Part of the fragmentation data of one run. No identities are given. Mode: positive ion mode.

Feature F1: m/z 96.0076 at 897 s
[82.997,3.2%]  [86.005,10.1%]  [87.002,100.0%]  [88.950,3.3%]  [96.007,37.8%]

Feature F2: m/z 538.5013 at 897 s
[221.126,9.7%]  [234.925,8.7%]  [302.960,11.0%]  [306.916,9.4%]  [335.867,8.7%]  [382.026,12.0%]  [382.289,12.3%]  [404.481,9.7%]  [435.952,10.7%]  [441.982,9.4%]  [442.485,11.3%]  [450.762,8.4%]  [463.161,8.4%]  [471.965,10.4%]  [475.123,12.6%]  [486.506,9.1%]  [486.958,8.7%]  [489.492,11.3%]  [493.118,11.3%]  [495.942,8.4%]  [498.486,21.0%]  [499.138,9.1%]  [500.987,8.7%]  [501.516,8.7%]  [506.888,11.7%]  [507.494,41.1%]  [509.999,100.0%]  [510.218,9.7%]  [510.513,19.7%]  [513.153,9.1%]  [513.578,10.0%]  [514.417,9.7%]  [515.513,9.7%]  [519.012,76.7%]  [526.989,13.9%]  [527.902,9.1%]

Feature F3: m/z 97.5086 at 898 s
[77.995,13.2%]  [86.004,6.3%]  [87.002,100.0%]  [90.945,22.4%]  [95.010,5.8%]  [96.008,62.5%]

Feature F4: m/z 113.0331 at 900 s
[74.935,5.8%]  [78.997,8.1%]  [83.995,4.1%]  [84.011,4.5%]  [87.003,3.6%]  [88.003,53.2%]  [89.000,36.3%]  [90.945,29.7%]  [90.997,4.8%]  [93.020,12.2%]  [97.008,100.0%]  [97.966,9.0%]  [98.006,77.2%]  [99.002,3.8%]  [99.020,4.2%]  [99.948,3.0%]  [100.012,5.2%]  [100.941,11.1%]  [100.966,3.4%]  [102.956,3.2%]  [104.017,3.2%]  [106.013,37.1%]  [107.010,22.4%]  [108.008,5.2%]  [108.957,9.6%]

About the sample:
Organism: Mus musculus
MS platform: maXis
Preparation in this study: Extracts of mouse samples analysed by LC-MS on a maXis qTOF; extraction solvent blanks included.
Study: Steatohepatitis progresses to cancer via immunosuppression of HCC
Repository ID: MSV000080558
